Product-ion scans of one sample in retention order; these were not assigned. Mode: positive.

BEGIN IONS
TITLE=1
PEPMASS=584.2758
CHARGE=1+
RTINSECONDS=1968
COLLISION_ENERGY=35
420.307 100
438.250 55
421.284 25
439.273 15
464.115 1
204.167 1
END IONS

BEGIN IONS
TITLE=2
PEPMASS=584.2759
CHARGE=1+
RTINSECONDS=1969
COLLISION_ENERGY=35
420.318 100
438.251 53
421.317 28
439.297 15
275.074 2
464.214 1
204.230 1
END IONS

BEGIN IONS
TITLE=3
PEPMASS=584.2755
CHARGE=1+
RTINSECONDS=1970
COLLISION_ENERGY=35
420.320 100
438.288 55
421.297 25
439.297 14
464.381 1
204.079 1
END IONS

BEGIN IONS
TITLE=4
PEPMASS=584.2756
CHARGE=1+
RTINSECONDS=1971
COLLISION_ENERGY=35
420.351 100
438.320 51
421.326 26
439.269 14
275.183 1
464.038 1
END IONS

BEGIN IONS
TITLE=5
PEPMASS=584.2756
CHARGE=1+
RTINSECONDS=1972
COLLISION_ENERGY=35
420.319 100
438.247 52
421.279 26
439.333 14
464.288 2
275.301 1
END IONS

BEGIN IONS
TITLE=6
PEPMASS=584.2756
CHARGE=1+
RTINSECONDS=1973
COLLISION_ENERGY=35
420.296 100
438.285 54
421.348 25
439.369 14
275.226 1
204.061 1
END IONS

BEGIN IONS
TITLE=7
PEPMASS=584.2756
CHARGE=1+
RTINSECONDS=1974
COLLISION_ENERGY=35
420.327 100
438.266 52
421.346 23
439.375 15
464.360 2
275.082 1
END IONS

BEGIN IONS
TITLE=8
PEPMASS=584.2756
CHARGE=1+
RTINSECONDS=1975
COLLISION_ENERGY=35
420.331 100
438.289 56
421.398 24
439.298 13
204.165 1
464.099 1
275.251 1
END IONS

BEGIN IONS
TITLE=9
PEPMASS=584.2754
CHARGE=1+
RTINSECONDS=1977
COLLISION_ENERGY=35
420.296 100
438.261 58
421.347 25
439.361 15
204.128 1
464.120 1
275.287 1
END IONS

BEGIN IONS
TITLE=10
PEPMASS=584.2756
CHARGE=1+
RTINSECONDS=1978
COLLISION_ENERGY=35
420.283 100
438.276 56
421.344 24
439.364 14
275.149 2
464.160 2
END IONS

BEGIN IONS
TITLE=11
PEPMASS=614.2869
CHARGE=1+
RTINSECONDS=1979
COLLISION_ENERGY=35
450.330 100
468.285 49
451.337 28
420.298 17
469.333 14
438.235 13
421.386 4
439.311 4
596.350 1
464.140 1
END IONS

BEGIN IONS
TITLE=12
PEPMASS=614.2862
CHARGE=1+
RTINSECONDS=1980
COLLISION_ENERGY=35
450.361 100
468.291 48
451.436 24
420.287 21
469.404 14
438.247 11
421.403 5
439.295 3
463.991 2
596.274 2
END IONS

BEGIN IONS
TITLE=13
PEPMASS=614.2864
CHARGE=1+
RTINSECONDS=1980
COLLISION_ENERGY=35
450.377 100
468.326 46
451.320 24
420.377 22
469.372 13
438.300 13
421.325 6
439.287 5
END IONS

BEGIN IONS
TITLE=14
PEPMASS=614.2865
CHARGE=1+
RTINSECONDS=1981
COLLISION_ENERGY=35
450.349 100
468.289 48
420.293 29
451.327 28
438.224 15
469.390 14
421.263 8
439.336 4
275.281 1
464.128 1
234.273 1
END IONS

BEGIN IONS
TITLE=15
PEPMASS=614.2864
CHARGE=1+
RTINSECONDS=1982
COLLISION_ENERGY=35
450.255 100
468.277 50
420.317 36
451.301 26
438.263 18
469.355 15
421.332 11
439.268 5
464.170 1
305.163 1
END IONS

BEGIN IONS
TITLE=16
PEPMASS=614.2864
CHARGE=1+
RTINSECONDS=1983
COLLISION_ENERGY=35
450.299 100
468.286 53
420.314 44
451.305 27
438.279 22
469.354 14
421.256 12
439.358 7
596.358 1
464.153 1
END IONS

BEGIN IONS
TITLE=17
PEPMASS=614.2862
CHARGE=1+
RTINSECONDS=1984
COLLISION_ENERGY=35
450.289 100
420.292 57
468.293 52
451.320 27
438.264 24
421.411 17
469.315 15
439.366 8
494.065 2
596.295 2
464.208 2
275.181 1
END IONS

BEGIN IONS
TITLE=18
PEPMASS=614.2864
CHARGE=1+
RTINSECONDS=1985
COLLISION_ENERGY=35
450.264 100
420.360 66
468.261 54
438.309 29
451.309 28
421.359 16
469.360 12
439.282 8
464.334 2
234.213 1
318.380 1
END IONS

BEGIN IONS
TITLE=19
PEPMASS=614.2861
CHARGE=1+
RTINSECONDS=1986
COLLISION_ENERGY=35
450.261 100
420.341 72
468.260 50
438.310 30
451.336 25
421.375 18
469.265 15
439.353 9
275.229 1
494.177 1
234.090 1
596.269 1
END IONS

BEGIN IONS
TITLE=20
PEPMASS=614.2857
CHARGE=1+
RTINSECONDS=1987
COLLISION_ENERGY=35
450.289 100
420.344 83
468.316 54
438.314 35
451.370 31
421.350 16
469.405 15
439.361 9
305.303 2
464.250 2
596.294 2
END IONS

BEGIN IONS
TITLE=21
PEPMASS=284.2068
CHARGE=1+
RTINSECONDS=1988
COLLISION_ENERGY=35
239.117 100
240.150 9
133.138 1
177.096 1
END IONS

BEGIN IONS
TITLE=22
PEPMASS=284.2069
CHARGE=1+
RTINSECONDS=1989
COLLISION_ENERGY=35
239.157 100
240.155 7
133.058 1
END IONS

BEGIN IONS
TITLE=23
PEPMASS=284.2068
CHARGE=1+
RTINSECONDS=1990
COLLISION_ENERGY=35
239.122 100
240.092 8
133.140 1
177.095 1
END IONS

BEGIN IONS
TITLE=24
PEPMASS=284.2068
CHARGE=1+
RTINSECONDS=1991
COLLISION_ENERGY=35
239.163 100
240.233 7
132.993 1
177.074 1
267.195 1
END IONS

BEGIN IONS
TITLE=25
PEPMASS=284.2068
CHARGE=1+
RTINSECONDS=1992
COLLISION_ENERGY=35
239.080 100
240.086 7
133.121 2
177.069 1
88.968 1
END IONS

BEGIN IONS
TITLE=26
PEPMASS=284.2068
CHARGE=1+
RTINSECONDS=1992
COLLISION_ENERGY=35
239.129 100
240.154 9
133.069 1
177.002 1
END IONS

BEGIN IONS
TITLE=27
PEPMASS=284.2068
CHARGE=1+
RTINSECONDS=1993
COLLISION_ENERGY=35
239.124 100
240.135 7
133.043 1
END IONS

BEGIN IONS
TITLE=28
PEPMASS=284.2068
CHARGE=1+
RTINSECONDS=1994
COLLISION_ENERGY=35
239.153 100
240.269 9
133.081 2
END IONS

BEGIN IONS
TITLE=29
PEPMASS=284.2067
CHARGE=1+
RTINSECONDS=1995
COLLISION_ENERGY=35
239.098 100
240.105 9
133.073 2
176.992 1
END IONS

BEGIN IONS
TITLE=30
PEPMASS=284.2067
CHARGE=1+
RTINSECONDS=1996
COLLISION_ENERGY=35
239.150 100
240.262 10
133.049 2
177.122 1
END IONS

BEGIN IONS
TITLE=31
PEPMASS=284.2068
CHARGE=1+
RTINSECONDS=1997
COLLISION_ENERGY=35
239.119 100
240.181 9
133.119 1
177.124 1
END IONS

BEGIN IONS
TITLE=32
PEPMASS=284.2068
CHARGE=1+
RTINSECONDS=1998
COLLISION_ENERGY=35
239.199 100
240.135 9
133.116 2
END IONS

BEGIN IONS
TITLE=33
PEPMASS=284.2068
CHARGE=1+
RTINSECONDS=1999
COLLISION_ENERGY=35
239.100 100
240.193 9
133.081 2
176.980 1
END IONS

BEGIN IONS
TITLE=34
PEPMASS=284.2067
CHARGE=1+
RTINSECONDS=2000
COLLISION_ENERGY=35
239.172 100
240.134 9
133.147 2
177.053 1
END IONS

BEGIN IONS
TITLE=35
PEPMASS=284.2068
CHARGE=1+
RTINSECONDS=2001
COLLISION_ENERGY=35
239.113 100
240.078 8
133.073 1
END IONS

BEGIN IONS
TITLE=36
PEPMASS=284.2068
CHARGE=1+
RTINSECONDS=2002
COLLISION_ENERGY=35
239.090 100
240.096 9
133.109 2
END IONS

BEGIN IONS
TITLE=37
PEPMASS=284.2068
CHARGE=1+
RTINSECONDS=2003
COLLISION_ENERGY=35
239.137 100
240.167 8
133.086 2
177.112 1
END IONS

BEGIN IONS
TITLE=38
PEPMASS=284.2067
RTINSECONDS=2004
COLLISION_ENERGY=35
239.091 100
240.112 8
133.104 2
END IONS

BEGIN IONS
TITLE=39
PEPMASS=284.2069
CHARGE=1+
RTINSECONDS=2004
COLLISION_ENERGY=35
239.116 100
240.181 8
177.052 1
133.032 1
END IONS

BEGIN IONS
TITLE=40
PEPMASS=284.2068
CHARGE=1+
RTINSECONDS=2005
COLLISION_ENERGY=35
239.121 100
240.138 10
133.105 2
177.114 1
END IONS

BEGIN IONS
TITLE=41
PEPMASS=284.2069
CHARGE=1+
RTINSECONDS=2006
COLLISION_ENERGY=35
239.101 100
240.196 8
177.102 2
133.170 1
266.993 1
END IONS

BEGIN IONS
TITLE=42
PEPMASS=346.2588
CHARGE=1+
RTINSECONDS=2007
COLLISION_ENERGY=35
212.974 100
293.101 61
311.043 51
275.207 41
172.927 29
328.197 12
195.181 7
155.009 6
329.303 3
235.292 2
252.963 2
257.062 2
END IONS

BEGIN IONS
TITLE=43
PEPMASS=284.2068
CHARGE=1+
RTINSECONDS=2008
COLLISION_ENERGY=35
239.075 100
240.122 7
133.052 2
END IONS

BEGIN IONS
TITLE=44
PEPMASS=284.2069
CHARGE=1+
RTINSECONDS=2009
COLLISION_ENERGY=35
239.117 100
240.159 7
133.156 1
177.077 1
END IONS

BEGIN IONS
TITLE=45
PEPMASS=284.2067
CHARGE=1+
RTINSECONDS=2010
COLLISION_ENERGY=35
239.089 100
240.182 8
133.084 1
END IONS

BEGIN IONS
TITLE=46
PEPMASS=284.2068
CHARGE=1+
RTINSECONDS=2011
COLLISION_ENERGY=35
239.146 100
240.229 7
133.041 1
END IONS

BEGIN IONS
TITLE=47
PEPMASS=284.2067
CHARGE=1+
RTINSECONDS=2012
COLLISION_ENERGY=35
239.116 100
240.168 7
133.159 2
END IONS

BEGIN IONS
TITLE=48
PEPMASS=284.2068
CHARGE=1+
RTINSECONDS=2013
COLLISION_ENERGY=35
239.108 100
240.085 9
133.072 1
177.147 1
END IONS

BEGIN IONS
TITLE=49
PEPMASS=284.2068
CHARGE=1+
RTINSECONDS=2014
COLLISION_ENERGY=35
239.115 100
240.184 8
132.996 2
END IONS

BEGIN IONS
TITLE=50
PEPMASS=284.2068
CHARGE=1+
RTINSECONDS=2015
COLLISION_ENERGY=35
239.110 100
240.197 8
133.178 1
END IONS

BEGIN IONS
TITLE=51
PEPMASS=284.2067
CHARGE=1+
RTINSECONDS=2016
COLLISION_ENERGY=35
239.142 100
240.204 9
133.097 2
END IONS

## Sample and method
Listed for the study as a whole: Lotus japonicus, blank sample
Mass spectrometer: LTQ-FT (Thermo Fisher Scientific)
Run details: tissue: flower; ecotype: MG-20; organism: Lotus japonicus
Dataset: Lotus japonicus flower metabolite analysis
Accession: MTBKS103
